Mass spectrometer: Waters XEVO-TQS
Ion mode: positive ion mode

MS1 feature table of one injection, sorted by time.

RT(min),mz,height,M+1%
13.02,240.664,3.2e6,-
13.02,325.942,3.2e6,-
13.02,96.315,3.1e6,-
13.02,239.719,2.7e6,-
13.02,409.261,2.6e6,-
13.02,95.748,2.6e6,-
13.02,346.111,2.4e6,-
13.02,91.209,2.3e6,-
13.02,402.392,2.1e6,-
13.02,409.324,2.0e6,-
13.02,402.140,2.0e6,-
13.02,366.783,2.0e6,-
13.02,409.450,1.9e6,-
13.02,363.001,1.9e6,-
13.02,371.258,1.6e6,-
13.02,211.922,1.6e6,-
13.02,317.307,1.5e6,-
13.02,241.231,1.4e6,-
13.02,241.483,1.4e6,-
13.05,361.867,1.9e7,66
13.05,361.930,1.6e7,-
13.05,362.434,1.3e7,22
13.05,362.560,1.3e7,-
13.05,362.497,1.2e7,-
13.05,388.211,5.5e6,-
13.05,387.896,4.4e6,-
13.05,268.082,4.1e6,-
13.05,268.397,3.5e6,-
13.05,334.892,3.4e6,51
13.05,268.019,3.3e6,-
13.05,267.830,3.1e6,-
13.05,346.047,2.6e6,-
13.05,96.126,2.6e6,-
13.05,374.346,2.5e6,-
13.05,306.277,2.5e6,-
13.05,346.300,2.4e6,-
13.05,306.467,2.4e6,-
13.05,388.842,2.2e6,-
13.05,335.333,2.2e6,-
13.05,402.077,2.2e6,76
